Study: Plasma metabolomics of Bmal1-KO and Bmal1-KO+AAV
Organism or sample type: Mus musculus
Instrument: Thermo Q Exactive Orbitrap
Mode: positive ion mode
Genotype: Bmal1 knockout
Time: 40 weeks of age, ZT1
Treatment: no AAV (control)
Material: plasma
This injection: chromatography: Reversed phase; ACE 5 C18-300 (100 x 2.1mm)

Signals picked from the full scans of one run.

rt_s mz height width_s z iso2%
525 385.160 8.6e4 2 1 -
525 148.039 1.3e5 4 - -
525 302.123 5.7e5 2 1 -
525 307.078 2.9e5 2 1 -
525 249.075 1.5e5 2 1 -
525 95.086 9.6e4 7 - -
525 194.066 9.0e4 2 - -
526 203.052 1.5e5 3 2 -
526 181.083 1.3e5 4 - -
526 191.544 1.2e5 3 2 -
526 280.153 1.1e5 2 - -
527 157.086 2.7e5 3 1 -
527 175.096 1.2e5 3 - -
528 123.044 2.4e5 4 1 -
528 162.055 3.9e5 3 1 -
529 81.521 1.8e5 10 - -
529 251.102 4.5e5 3 1 -
530 338.675 2.5e5 3 2 -
533 155.106 5.7e5 3 1 -
533 109.101 2.4e5 4 1 -
533 195.099 8.8e4 3 - -
533 120.044 4.6e5 3 1 -
533 138.055 2.3e5 3 1 -
534 150.091 9.0e4 3 - -
534 167.055 1.2e5 5 - -
534 557.803 9.7e4 3 2 -
534 149.045 1.1e5 5 - -
535 250.146 2.0e5 2 1 -
536 137.132 1.3e5 4 1 -
538 290.141 8.7e4 3 1 -
540 166.086 3.9e5 3 1 -
540 162.091 3.0e5 3 1 -
540 120.081 2.9e5 3 1 -
540 190.086 1.4e5 3 1 -
540 230.078 1.1e5 3 1 -
540 188.128 8.7e4 5 - -
540 213.159 9.9e4 2 1 -
541 208.190 2.5e5 3 1 -
541 107.070 2.9e5 4 1 -
541 180.159 1.4e5 3 - -
541 89.060 1.3e5 4 - -
542 156.042 4.2e5 85 1 -
542 146.060 3.3e5 3 1 -
542 245.128 1.8e5 3 1 -
542 165.091 1.4e5 3 1 -
542 279.076 1.3e5 3 1 -
543 452.736 8.4e5 3 2 -
544 197.117 1.4e5 3 1 -
545 233.091 7.1e5 3 1 -
545 130.065 1.6e5 3 - -
546 246.019 2.6e5 3 1 4
547 224.037 4.9e5 3 1 4
547 238.107 4.7e5 3 1 -
547 162.055 3.2e5 3 1 -
547 186.148 1.0e5 3 - -
547 179.063 9.0e4 3 1 -
550 260.185 5.8e5 3 1 -
550 239.088 4.6e5 3 1 -
550 217.106 6.3e5 4 1 -
550 165.054 4.4e5 3 1 -
550 147.044 1.7e5 3 1 -
550 262.164 1.4e5 3 1 -
550 234.133 1.3e5 3 1 -
550 271.114 9.6e4 4 - -
551 375.728 1.2e5 3 2 -
551 325.204 1.8e5 3 2 -
553 153.054 1.7e5 4 1 -
553 423.210 3.8e5 3 2 -
553 129.127 1.0e5 226 - -
554 239.138 2.4e5 3 1 11
554 267.133 1.2e5 3 1 -
555 201.184 1.1e5 3 1 -
556 132.102 1.9e5 1 - -
556 208.096 8.5e5 3 1 -
557 202.122 1.0e5 5 1 -
560 178.086 3.3e5 3 1 -
560 106.065 2.9e5 3 - -
560 132.081 1.6e5 3 - -
560 81.521 2.3e5 36 - -
561 201.112 1.6e5 3 1 -
561 449.107 8.7e4 3 1 -
562 438.158 9.9e4 3 1 -
562 197.117 1.5e5 3 1 -
562 447.091 1.1e5 2 1 -
564 253.144 2.8e5 3 1 -
564 270.169 5.6e5 3 1 -
564 195.065 4.6e5 3 1 -
564 252.158 1.1e5 3 - -
564 177.054 2.4e5 3 1 -
564 269.089 1.1e5 3 1 -
565 316.138 1.6e5 3 1 -
565 265.081 1.6e5 3 1 -
566 171.101 4.8e5 3 1 -
566 189.112 3.6e5 3 1 -
566 125.096 3.2e5 4 1 -
567 130.065 1.6e5 3 - -
567 160.075 8.6e4 3 1 -
567 293.076 1.1e5 3 1 -
567 188.070 9.3e4 3 1 -
567 152.036 9.2e4 3 - -
567 146.060 9.1e4 4 - -
568 277.117 1.1e5 2 1 -
568 81.521 2.4e5 2 - -
571 148.075 3.2e5 3 1 -
571 173.117 1.8e5 3 1 -
571 109.101 2.8e5 5 1 -
572 195.099 1.1e5 4 - -
572 220.136 2.0e5 3 1 -
572 239.161 1.6e5 4 1 -
573 660.021 1.5e5 3 3 -
573 183.079 1.2e5 6 - -
573 247.000 9.6e4 3 - -
574 157.122 2.7e5 5 1 -
574 243.101 1.6e5 3 1 -
574 179.104 9.0e4 5 - -
574 436.159 2.5e5 3 1 -
575 479.752 6.4e5 3 2 -
575 958.498 1.1e5 3 1 22
576 228.062 8.9e4 3 - -
576 265.142 1.1e5 3 1 -
577 625.335 1.2e5 3 2 -
578 251.161 1.1e5 3 - -
578 239.138 2.0e5 3 1 -
582 81.521 2.4e5 13 - -
583 218.211 4.8e5 3 1 -
583 239.125 9.6e4 7 - -
584 162.055 8.5e4 3 1 -
585 141.091 5.5e5 7 - -
587 122.547 4.1e5 3 - -
587 81.521 2.4e5 5 - -
589 200.128 8.7e5 3 1 -
590 81.521 2.6e5 4 - -
593 161.096 9.9e4 4 1 -
594 292.201 1.1e5 3 1 -
594 200.128 8.2e5 3 1 -
594 178.035 1.2e5 6 - -
594 367.021 8.7e4 3 1 -
595 143.106 3.6e5 4 1 -
595 125.096 3.6e5 3 1 -
597 81.521 2.5e5 6 - -
597 118.065 9.3e4 3 - -
598 111.081 2.7e5 6 1 -
598 167.106 2.0e5 7 - -
598 202.143 1.1e5 6 - -
598 261.112 1.0e5 3 1 -
598 185.117 2.8e5 6 - -
598 81.521 2.5e5 2 - -
598 286.200 1.0e5 3 - -
598 207.099 1.0e5 5 - -
599 253.179 1.6e5 135 1 -
599 149.059 1.5e5 4 1 -
599 233.078 3.7e5 3 1 -
599 211.096 1.1e5 3 1 -
599 135.080 3.1e5 3 1 -
599 107.049 9.7e4 4 1 -
602 788.926 1.6e5 3 2 -
602 215.127 1.4e5 3 - -
603 536.294 2.3e5 3 2 -
603 203.127 1.8e5 3 1 -
604 738.403 3.0e5 3 2 -
604 492.604 1.5e5 3 3 -
604 130.065 2.8e5 3 - -
605 458.921 1.0e5 3 3 -
605 687.879 6.2e5 3 2 -
606 175.169 1.3e5 3 1 -
607 535.034 1.6e5 3 1 16
607 157.158 8.8e4 3 - -
607 231.076 1.2e5 3 1 -
607 349.236 3.1e5 3 1 -
607 81.521 2.5e5 7 - -
609 200.200 9.2e4 3 - -
610 293.076 2.0e5 3 1 -
611 141.127 2.2e5 7 1 -
611 143.064 1.8e5 2 - -
611 183.101 2.9e5 2 1 -
611 81.521 2.7e5 2 - -
611 201.111 1.0e5 3 - -
612 279.158 1.7e5 17 1 -
612 199.132 2.0e5 7 1 -
612 152.016 9.1e4 6 - -
612 216.159 9.9e4 9 - -
612 153.026 7.2e5 3 2 -
612 585.240 5.1e5 2 1 -
612 107.049 2.8e5 3 1 -
612 223.049 2.6e5 2 2 -
612 327.191 2.5e5 3 - -
612 151.544 2.4e5 4 2 -
612 629.204 1.8e5 2 1 -
612 888.345 1.1e5 2 1 -
612 252.156 1.0e5 2 - -
612 197.117 1.0e5 5 - -
612 164.046 9.4e4 3 - -
612 237.110 9.3e4 3 - -
612 212.164 8.9e4 3 - -
613 607.222 8.4e5 2 1 9
613 248.052 5.8e5 2 1 -
613 162.054 4.4e5 2 1 -
613 91.054 2.6e5 3 - -
613 151.111 1.9e5 39 - -
613 563.258 1.8e5 2 1 -
613 208.059 1.4e5 3 - -
613 230.174 1.3e5 2 - -
613 882.333 1.3e5 2 1 -
613 70.013 1.0e5 84 - -
613 910.330 1.0e5 2 1 -
613 357.574 9.0e4 2 - -
613 121.065 2.7e5 4 1 -
613 174.041 1.5e5 3 - -
613 601.205 1.0e5 3 - -
613 77.039 9.1e4 3 - -
613 137.060 8.8e4 3 - -
613 152.560 3.3e5 3 - -
613 326.096 2.6e5 3 1 -
613 118.065 2.3e5 3 - -
613 140.036 1.2e5 4 - -
613 143.555 9.0e4 3 - -
613 310.200 3.2e5 3 1 -
613 245.043 2.3e5 2 - -
613 164.069 1.9e5 2 - -
613 167.059 1.0e5 3 - -
614 216.195 3.4e5 3 1 -
614 91.028 1.2e5 84 - -
615 265.081 6.3e5 3 1 -
615 82.538 5.1e5 82 - -
615 221.091 4.1e5 3 1 -
615 127.112 3.3e5 5 1 -
615 169.122 3.1e5 7 1 -
615 203.081 3.0e5 3 - -
615 209.114 2.9e5 2 1 -
615 238.177 1.9e5 2 1 -
615 247.070 1.6e5 3 1 -
615 213.148 1.4e5 3 1 -
615 155.106 5.7e5 4 1 -
615 81.521 3.2e5 5 - -
615 123.117 1.7e5 5 1 -
615 157.122 5.1e5 4 1 -
615 187.132 3.9e5 3 1 4
615 139.111 3.9e5 76 1 -
615 202.143 6.8e5 3 1 -
615 156.138 1.7e5 3 1 -
615 160.133 1.2e5 3 - -
616 148.977 1.1e5 72 - -
618 195.138 2.9e5 3 1 -
618 135.117 1.1e5 3 1 -
620 255.064 1.3e5 3 1 -
620 81.521 2.8e5 4 - -
622 88.024 1.1e5 14 - -
623 156.042 3.6e5 80 1 -
624 81.521 2.6e5 3 - -
624 213.146 2.3e5 3 1 -
625 191.164 2.9e5 3 1 -
626 171.138 6.1e5 3 1 -
626 193.120 1.4e5 3 - -
627 73.532 8.9e4 82 - -
627 81.521 3.0e5 3 - -
631 81.521 2.5e5 2 - -
631 130.050 1.6e5 3 - -
634 143.997 1.1e5 81 - -
635 193.120 1.0e5 4 - -
635 237.147 9.3e4 6 1 -
636 310.200 2.3e5 3 1 -
636 81.521 2.3e5 2 - -
637 217.143 2.4e5 3 1 -
638 199.132 1.4e5 4 1 -
640 81.521 3.0e5 4 - -
640 229.143 1.7e5 3 - -
640 94.546 1.5e5 83 - -
640 224.127 1.2e5 4 - -
641 299.109 6.6e5 3 1 2
641 277.127 4.9e5 3 1 -
641 123.080 2.4e5 5 - -
641 203.091 1.7e5 3 1 -
641 248.185 1.3e5 3 1 -
641 248.167 1.2e5 2 1 -
641 181.122 1.2e5 7 1 -
641 322.185 1.1e5 3 1 -
641 167.143 9.0e4 5 1 -
641 157.050 8.7e4 3 - -
642 213.148 5.8e5 3 1 -
642 253.141 1.6e5 4 - -
642 231.158 1.6e5 3 1 -
642 227.200 1.1e5 3 1 -
642 267.192 9.7e4 3 1 -
643 155.106 5.0e5 5 1 -
644 226.179 5.5e5 3 1 -
644 244.190 7.7e5 3 1 1
644 266.172 2.3e5 3 1 -
645 122.547 5.7e5 1 - -
645 81.521 3.3e5 4 - -
645 172.075 1.8e5 3 - -
645 95.044 1.7e5 148 - -
645 189.078 1.3e5 3 - -
646 223.169 1.2e5 3 1 -
647 81.521 2.9e5 1 - -
647 136.021 1.0e5 211 - -
648 81.521 2.7e5 1 - -
649 334.237 1.4e5 3 1 -
649 500.303 1.1e5 3 1 -
649 227.164 2.0e5 3 1 -
649 149.059 1.1e5 4 1 -
649 230.174 1.1e5 7 1 -
651 237.086 1.3e5 3 1 -
653 81.521 2.4e5 1 - -
654 167.070 4.8e5 3 1 -
655 130.050 4.4e5 3 1 -
655 330.136 9.0e4 3 1 -
656 201.148 3.3e5 3 1 -
657 224.127 4.7e5 3 1 -
658 211.096 3.5e5 3 1 -
659 268.224 1.1e5 3 1 -
660 81.521 2.9e5 4 - -
660 109.065 9.5e4 5 - -
661 327.140 9.6e4 3 1 -
661 202.216 2.1e5 3 1 -
661 199.132 1.2e5 10 1 -
661 81.521 2.6e5 1 - -
663 201.148 1.2e5 4 1 -
665 254.135 2.4e5 2 1 -
665 112.076 4.9e5 3 1 2
665 86.097 3.4e5 3 1 -
665 276.117 1.4e5 3 1 -
665 126.555 1.3e5 3 - -
665 135.101 1.1e5 226 - -
665 392.286 9.2e4 99 - -
666 158.081 2.8e5 3 1 -
666 135.560 2.0e5 3 - -
666 147.068 1.1e5 3 - -
667 169.122 2.9e5 5 1 -
668 331.247 3.6e5 3 1 3
668 81.521 2.6e5 2 - -
668 295.226 2.6e5 3 1 -
668 261.109 1.5e5 4 1 -
668 353.229 1.0e5 3 1 -
668 262.237 9.6e4 3 1 -
669 346.167 3.4e5 3 1 5
670 231.158 3.7e5 3 1 -
670 512.334 1.3e5 3 1 -
671 81.521 2.5e5 1 - -
672 213.148 1.9e5 6 - -
672 489.320 8.7e4 3 1 -
673 235.130 9.4e4 4 - -
673 230.174 8.5e4 4 1 -
674 239.127 1.5e5 3 - -
674 264.159 1.1e5 3 1 -
675 261.109 2.7e5 3 1 -
675 163.075 1.1e5 5 - -
675 331.247 5.0e5 3 1 3
675 313.236 1.2e5 3 - -
675 353.229 1.2e5 3 1 -
675 295.226 1.2e5 3 1 -
676 243.158 1.3e5 3 1 -
676 327.140 1.7e5 3 1 -
676 155.143 1.4e5 12 - -
676 181.158 1.0e5 3 1 -
677 185.153 6.6e5 3 1 -
677 192.138 4.7e5 3 1 -
677 195.174 2.0e5 3 1 -
677 207.135 1.8e5 3 1 -
677 177.163 1.2e5 3 1 -
678 249.147 8.8e4 3 - -
678 81.521 2.6e5 3 - -
678 231.137 1.9e5 3 1 -
679 274.183 1.7e5 3 1 -
679 253.081 1.7e5 3 1 -
679 209.092 1.1e5 3 1 -
680 181.085 4.5e5 3 1 -
682 223.063 8.9e4 3 - -
682 134.045 1.5e5 3 - -
683 81.521 3.0e5 4 - -
683 223.132 1.0e5 3 - -
683 203.200 1.8e5 3 1 -
683 185.190 8.8e4 3 1 -
683 272.185 1.4e5 3 1 -
685 81.521 3.0e5 1 - -
685 183.138 1.9e5 7 1 -
688 228.159 2.7e5 3 1 -
689 201.184 2.9e5 3 1 -
689 237.146 2.0e5 5 1 -
689 134.045 1.3e5 3 - -
691 228.195 8.6e5 14 1 1
691 250.177 6.8e5 13 1 -
692 266.151 1.3e5 12 - -
692 101.071 1.2e5 81 - -
692 376.201 9.9e4 4 1 -
692 228.232 4.7e5 3 1 -
692 81.521 3.5e5 4 - -
692 102.536 2.9e5 81 - -
692 111.519 2.5e5 122 - -
692 109.522 8.6e4 81 - -
692 104.030 8.6e4 22 - -
692 252.158 1.4e5 3 1 -
692 104.107 9.3e4 4 - -
694 215.164 3.8e5 3 1 -
694 81.521 3.3e5 2 - -
695 225.195 1.5e5 2 1 -
695 229.121 3.1e5 2 - -
695 261.145 1.1e5 1 - -
695 123.040 1.0e5 83 1 -
695 239.163 2.4e5 3 1 -
695 84.081 1.8e5 279 - -
